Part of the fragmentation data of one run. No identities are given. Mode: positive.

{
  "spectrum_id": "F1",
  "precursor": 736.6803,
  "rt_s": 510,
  "Mz": [701.5876, 701.5576, 676.4855, 649.6352, 648.6295, 631.6228, 630.6214, 575.5023, 463.3330, 463.2986, 431.2836, 264.2682, 184.0747, 89.1169, 88.1133],
  "abundance": [55, 57, 110, 255, 110, 557, 318, 92, 62, 44, 41, 93, 145, 80, 999]
}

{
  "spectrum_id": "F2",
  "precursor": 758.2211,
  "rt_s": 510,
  "Mz": [758.2229, 503.1078, 429.0902, 415.0372, 355.0706, 341.0188, 326.9671, 281.0518, 267.0001, 221.0844, 207.0331, 184.0736, 147.0652],
  "abundance": [999, 173, 113, 72, 72, 106, 20, 215, 12, 50, 21, 252, 26]
}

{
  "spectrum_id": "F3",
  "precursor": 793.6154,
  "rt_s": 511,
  "Mz": [776.6451, 652.5368, 604.5381, 603.5331, 578.5235, 577.5181, 520.4084, 519.4041, 494.3935, 493.3892, 492.3769],
  "abundance": [241, 82, 227, 52, 652, 212, 999, 560, 882, 578, 45]
}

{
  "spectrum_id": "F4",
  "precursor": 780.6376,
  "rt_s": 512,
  "Mz": [763.6443, 745.6186, 721.4797, 720.5851, 605.5512, 597.4857, 591.5323, 577.5165, 551.5013, 507.4034, 481.3763, 479.3382, 184.0732],
  "abundance": [124, 41, 104, 45, 175, 104, 46, 472, 88, 999, 451, 102, 92]
}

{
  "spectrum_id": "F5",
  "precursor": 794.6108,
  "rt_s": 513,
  "Mz": [777.6459, 759.6427, 734.5939, 653.5450, 605.5428, 604.5320, 603.5305, 579.5242, 578.5212, 577.5186, 521.4045, 520.4079, 519.4041, 495.3951, 494.3925, 493.3858, 197.0796, 184.0729, 132.1390],
  "abundance": [178, 88, 44, 200, 154, 53, 129, 411, 234, 345, 999, 493, 183, 578, 386, 207, 48, 95, 66]
}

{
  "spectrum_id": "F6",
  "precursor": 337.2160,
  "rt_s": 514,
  "Mz": [337.2151, 254.1544, 81.0690, 59.0626],
  "abundance": [534, 82, 54, 999]
}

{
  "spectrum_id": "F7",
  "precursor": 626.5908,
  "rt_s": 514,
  "Mz": [626.5927, 609.5690, 608.5898, 578.5870, 332.2980, 315.2724, 314.2878, 297.2621, 267.2708, 266.2835],
  "abundance": [999, 19, 460, 61, 87, 51, 195, 74, 20, 71]
}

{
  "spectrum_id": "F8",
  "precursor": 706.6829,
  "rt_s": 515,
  "Mz": [706.6760, 689.5805, 671.5731, 648.6254, 630.6180, 601.5147, 573.4880, 547.4681, 435.3495, 433.3311, 411.3458, 409.3299, 407.3150, 263.2344, 59.0625],
  "abundance": [999, 54, 27, 13, 31, 286, 100, 16, 78, 38, 27, 263, 234, 21, 85]
}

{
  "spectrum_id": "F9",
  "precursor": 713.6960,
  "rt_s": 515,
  "Mz": [713.6926, 697.3286, 696.6404, 696.6117, 678.5412, 654.1176, 626.5930, 625.6357, 608.5914, 443.1112, 439.3242, 89.1179, 88.1128],
  "abundance": [999, 14, 14, 18, 12, 14, 59, 24, 14, 13, 11, 11, 259]
}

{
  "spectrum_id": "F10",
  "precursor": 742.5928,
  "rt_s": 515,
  "Mz": [725.6033, 725.5318, 707.6009, 689.4896, 651.5193, 627.5330, 625.5240, 623.5018, 601.5549, 601.5070, 589.5232, 575.5245, 575.4937, 551.5037, 549.4893, 469.3419, 469.3223, 457.3223, 445.3271, 443.3236, 441.3298, 441.2872, 421.3646, 397.3302, 395.3554, 387.2815, 367.3161, 341.3044, 341.2801, 339.2855, 313.2878, 313.2606, 311.2318, 293.2267, 287.2326, 175.1467],
  "abundance": [940, 109, 567, 64, 62, 210, 72, 171, 83, 640, 85, 78, 278, 96, 71, 241, 168, 84, 101, 129, 70, 97, 99, 999, 123, 137, 262, 114, 74, 81, 59, 70, 68, 62, 57, 60]
}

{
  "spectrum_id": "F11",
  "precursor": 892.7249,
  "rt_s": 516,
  "Mz": [892.7194, 875.6842, 874.7569, 874.6794, 857.7161, 857.6604, 839.7157, 834.6058, 815.6353, 797.6277, 733.5942, 619.4682, 615.4954, 601.4985, 599.5024, 595.4379, 593.4252, 592.4892, 589.4900, 577.5165, 575.4740, 563.5088, 559.3979, 533.3816, 477.3570, 221.1169],
  "abundance": [999, 74, 18, 8, 65, 10, 12, 30, 41, 11, 25, 23, 7, 67, 7, 12, 16, 7, 12, 103, 15, 21, 165, 50, 9, 12]
}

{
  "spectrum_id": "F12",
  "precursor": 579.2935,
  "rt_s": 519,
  "Mz": [579.2892, 301.1405],
  "abundance": [147, 999]
}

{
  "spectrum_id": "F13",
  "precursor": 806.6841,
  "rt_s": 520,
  "Mz": [789.6672, 771.6472, 747.4937, 623.4976, 605.5520, 601.5198, 577.5184, 575.5018, 535.4361, 533.4203, 507.4040, 505.3897, 485.3629, 479.3726, 184.0730],
  "abundance": [307, 59, 58, 122, 87, 54, 184, 147, 41, 609, 411, 68, 44, 193, 999]
}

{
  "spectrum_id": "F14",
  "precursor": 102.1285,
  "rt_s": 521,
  "Mz": [102.1274, 74.0985, 60.0836, 60.0469, 58.0674],
  "abundance": [999, 41, 292, 590, 58]
}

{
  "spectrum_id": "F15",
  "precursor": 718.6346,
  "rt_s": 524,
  "Mz": [718.6249, 701.6091, 700.6797, 683.5911, 603.5383, 417.3380, 397.3393, 395.3463, 391.3223, 367.3166, 363.2857, 343.2988, 341.3079, 289.2493],
  "abundance": [999, 402, 24, 572, 179, 71, 34, 32, 27, 56, 26, 36, 95, 27]
}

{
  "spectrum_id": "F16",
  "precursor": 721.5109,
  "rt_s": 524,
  "Mz": [704.5906, 703.6739, 686.5995, 606.5552, 602.5215, 601.5226, 580.5402, 574.4891, 573.4883, 450.3685, 449.3617, 424.3495, 423.3478, 422.3326, 421.3313, 59.0626],
  "abundance": [203, 47, 41, 48, 999, 121, 58, 355, 71, 307, 164, 648, 437, 494, 392, 71]
}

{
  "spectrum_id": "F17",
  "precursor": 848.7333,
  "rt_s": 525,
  "Mz": [848.7343, 831.6934, 831.6176, 813.6912, 761.5856, 723.3622, 603.5307, 599.5055, 577.5181, 577.4601, 576.5090, 575.4799, 557.4560, 552.5190, 551.5061, 551.4385, 549.4573, 531.4399, 339.2903, 313.2718, 184.0701],
  "abundance": [999, 147, 17, 291, 43, 22, 34, 15, 340, 16, 20, 354, 47, 17, 21, 15, 185, 44, 39, 32, 15]
}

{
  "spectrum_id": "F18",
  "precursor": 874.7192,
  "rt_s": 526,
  "Mz": [857.7228, 857.6860, 856.7476, 856.7141, 839.7036, 787.6017, 786.5936, 689.6414, 618.5021, 617.4943, 603.5317, 603.4646, 601.5145, 601.4459, 592.4953, 591.4853, 589.5198, 585.4739, 579.5109, 578.5192, 577.5165, 577.4485, 576.5026, 575.5023, 575.4341, 573.4865, 557.4596, 549.4895, 547.4692, 339.2866, 184.0731],
  "abundance": [199, 142, 78, 125, 724, 187, 55, 116, 145, 68, 253, 238, 846, 104, 49, 70, 79, 52, 61, 132, 735, 96, 57, 999, 65, 182, 49, 95, 53, 48, 48]
}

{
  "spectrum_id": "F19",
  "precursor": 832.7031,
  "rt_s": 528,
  "Mz": [832.6969, 815.6724, 797.6726, 773.5101, 750.5496, 749.5441, 691.6380, 649.5133, 631.5553, 621.4786, 603.5332, 589.4752, 587.4656, 577.5177, 575.5031, 573.4774, 561.4537, 559.4363, 549.4836, 545.4468, 535.4274, 533.4185, 531.3987, 521.4550, 505.3887, 184.0733],
  "abundance": [999, 340, 43, 66, 166, 16, 16, 57, 21, 23, 21, 15, 42, 164, 90, 14, 60, 216, 22, 14, 20, 216, 23, 26, 70, 76]
}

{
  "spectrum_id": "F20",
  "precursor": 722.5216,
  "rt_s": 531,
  "Mz": [722.5120, 705.4970, 579.3580],
  "abundance": [524, 999, 62]
}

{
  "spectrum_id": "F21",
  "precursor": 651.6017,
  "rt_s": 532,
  "Mz": [633.6359, 615.6274, 603.6253, 283.2836, 282.2800, 265.2722, 264.2686, 253.2724, 252.2689],
  "abundance": [999, 288, 77, 78, 99, 349, 395, 45, 62]
}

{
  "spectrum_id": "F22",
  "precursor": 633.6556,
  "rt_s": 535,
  "Mz": [615.6280, 603.6281, 283.2817, 282.2790, 265.2719, 264.2685, 253.2731, 252.2679],
  "abundance": [427, 106, 115, 136, 815, 999, 69, 92]
}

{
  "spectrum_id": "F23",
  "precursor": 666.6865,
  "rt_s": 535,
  "Mz": [649.6368, 649.5755, 648.6567, 648.6199, 631.5656, 610.3927, 369.3397, 367.3222, 339.2899, 337.2717, 311.2951, 59.0630],
  "abundance": [136, 154, 74, 58, 999, 42, 75, 316, 370, 62, 47, 157]
}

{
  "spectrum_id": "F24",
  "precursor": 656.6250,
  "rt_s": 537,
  "Mz": [656.6245, 639.6088, 639.5871, 638.6171, 621.5848, 621.4189, 608.6331, 607.6182, 591.3768, 495.4403, 467.4133, 439.3778, 383.3513, 369.3409, 355.3087, 334.3060, 333.2994, 316.2817, 315.2874, 314.2897, 313.2736, 311.2475, 309.0485, 299.2565, 298.2639, 267.2886, 266.2822],
  "abundance": [999, 11, 12, 138, 189, 10, 8, 12, 17, 9, 11, 30, 28, 9, 10, 8, 9, 34, 20, 15, 23, 8, 8, 8, 10, 9, 12]
}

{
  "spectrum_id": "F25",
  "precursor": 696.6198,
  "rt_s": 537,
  "Mz": [696.6152, 679.6104, 661.6055, 581.5485, 577.5197, 549.4879, 451.3797, 425.3623, 423.3491, 397.3325, 369.3515],
  "abundance": [999, 24, 116, 22, 470, 148, 58, 52, 535, 309, 64]
}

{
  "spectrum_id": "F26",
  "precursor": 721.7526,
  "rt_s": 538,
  "Mz": [721.7491, 704.6315, 703.6868, 686.6192, 634.6428, 606.5692, 604.5325, 603.5544, 580.5234, 424.3872, 423.3871, 423.3679, 422.3672, 422.3394, 421.3639, 421.3323, 397.2761, 366.3101, 340.2961, 339.2849, 338.2798, 337.2751, 88.1130],
  "abundance": [634, 179, 55, 999, 73, 50, 215, 45, 57, 192, 93, 51, 73, 91, 96, 42, 130, 44, 66, 68, 133, 90, 163]
}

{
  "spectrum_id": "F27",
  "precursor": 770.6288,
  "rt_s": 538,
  "Mz": [770.6271, 768.1793, 753.6237, 753.5948, 752.6893, 651.5331, 629.5477, 623.5078, 577.5320, 502.4995, 497.3723, 469.3351, 425.3640, 313.2739, 311.2362, 264.2693],
  "abundance": [999, 11, 10, 9, 141, 20, 94, 35, 14, 37, 31, 23, 217, 11, 16, 42]
}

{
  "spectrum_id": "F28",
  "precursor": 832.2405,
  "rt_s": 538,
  "Mz": [832.2435, 815.6781, 815.2169, 797.6768, 773.5096, 649.5123, 623.5026, 603.5432, 601.5172, 600.5046, 599.5008, 587.4652, 577.5190, 577.1283, 575.5027, 573.4869, 561.4613, 559.4387, 549.4899, 533.4230, 531.4102, 521.4557, 503.1102, 487.3810, 429.0895, 415.0400, 400.9893, 369.3512, 355.0709, 341.0205, 313.2774, 281.0522, 266.9993, 221.0847, 184.0738, 147.0659],
  "abundance": [999, 127, 12, 14, 31, 28, 18, 11, 55, 20, 14, 12, 17, 18, 156, 10, 10, 45, 30, 27, 14, 36, 36, 11, 42, 25, 10, 21, 217, 27, 14, 74, 19, 40, 51, 10]
}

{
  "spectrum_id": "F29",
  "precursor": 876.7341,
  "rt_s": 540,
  "Mz": [876.7383, 859.7023, 841.7237, 605.4744, 603.5325, 603.4647, 601.5201, 587.5014, 585.4816, 579.4610, 577.5170, 577.4504, 575.5013, 573.4907, 563.5029, 561.4847, 559.4673, 549.4849],
  "abundance": [999, 101, 411, 131, 80, 115, 23, 33, 80, 37, 173, 48, 153, 35, 17, 26, 29, 87]
}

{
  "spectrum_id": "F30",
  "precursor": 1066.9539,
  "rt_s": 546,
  "Mz": [1066.9470, 269.2266],
  "abundance": [141, 999]
}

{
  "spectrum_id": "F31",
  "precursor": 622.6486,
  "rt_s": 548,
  "Mz": [622.6451, 605.6000, 604.6307, 587.5705, 354.3736, 286.3082, 282.2792, 268.2996, 264.2682],
  "abundance": [999, 71, 304, 19, 62, 30, 44, 160, 48]
}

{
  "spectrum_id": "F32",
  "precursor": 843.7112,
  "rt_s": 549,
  "Mz": [843.7075, 825.7292, 615.4987, 589.4821, 587.4668, 577.5161, 575.5031, 561.4502, 551.5007, 549.4847, 277.2146, 184.0726],
  "abundance": [999, 12, 42, 169, 251, 17, 18, 40, 16, 129, 86, 14]
}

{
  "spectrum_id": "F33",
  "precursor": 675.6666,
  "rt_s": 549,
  "Mz": [675.6637, 640.6268, 360.3523],
  "abundance": [104, 999, 257]
}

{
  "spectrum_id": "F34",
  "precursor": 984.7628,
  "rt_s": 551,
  "Mz": [984.7702, 967.7449, 949.7344, 711.5009, 693.4882, 639.4960, 623.5030, 621.4885, 605.5488, 313.2739, 309.2216],
  "abundance": [999, 102, 133, 91, 19, 156, 429, 48, 39, 30, 26]
}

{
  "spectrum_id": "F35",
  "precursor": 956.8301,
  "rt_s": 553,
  "Mz": [953.7619, 939.7565, 938.7798, 921.7526, 905.7549, 903.7419, 825.6584, 683.5182, 665.5123, 659.5244, 657.5077, 655.4899, 649.5208, 647.5025, 641.5084, 639.4982, 631.4937, 629.5482, 629.4764, 627.5348, 623.5009, 621.4877, 605.5450, 603.5338, 601.5162, 597.4878, 579.5243, 578.5209, 577.5176, 575.5026, 339.2899, 327.2320, 313.2758, 309.2224, 88.1131, 59.0625],
  "abundance": [77, 511, 282, 898, 551, 284, 46, 347, 213, 89, 517, 62, 92, 78, 75, 252, 94, 156, 68, 65, 124, 94, 60, 708, 108, 85, 163, 146, 999, 171, 78, 57, 64, 45, 269, 48]
}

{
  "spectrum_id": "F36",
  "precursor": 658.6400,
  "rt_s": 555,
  "Mz": [658.6443, 640.6282, 360.3503],
  "abundance": [140, 999, 163]
}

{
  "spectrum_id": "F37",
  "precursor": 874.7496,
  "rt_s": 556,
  "Mz": [874.7546, 857.7290, 856.7509, 839.7145, 615.5016, 603.5119, 601.4942, 591.4901, 589.4802, 587.4983, 578.5234, 577.5139, 575.4838, 563.4971, 561.4853, 277.2176],
  "abundance": [999, 520, 61, 60, 61, 89, 264, 22, 85, 27, 23, 195, 247, 66, 60, 27]
}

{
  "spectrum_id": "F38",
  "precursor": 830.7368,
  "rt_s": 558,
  "Mz": [830.7346, 813.6511, 795.6470, 603.5212, 601.5204, 577.5250, 575.5034, 574.4896, 573.4874, 549.4888, 531.3971, 502.4990, 280.2628, 264.2683, 184.0726],
  "abundance": [999, 47, 24, 11, 24, 11, 47, 18, 21, 23, 10, 174, 15, 220, 14]
}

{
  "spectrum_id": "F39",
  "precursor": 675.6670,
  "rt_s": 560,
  "Mz": [675.6652, 640.6282, 360.3524],
  "abundance": [109, 999, 152]
}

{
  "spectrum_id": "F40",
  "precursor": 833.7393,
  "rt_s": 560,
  "Mz": [816.6797, 604.5374, 602.5192, 601.5193, 576.5068, 575.5041, 574.4926, 573.4882, 550.4926, 522.4626],
  "abundance": [86, 47, 272, 83, 999, 419, 222, 82, 68, 42]
}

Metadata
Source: Mus musculus
Material: liver
Medium: high fat diet for 10 weeks
Method: QTOF positive mode
Genotype: wild type
Title: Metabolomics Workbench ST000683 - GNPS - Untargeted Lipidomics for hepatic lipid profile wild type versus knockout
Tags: Metabolomics Workbench, ST000683, MS analysis
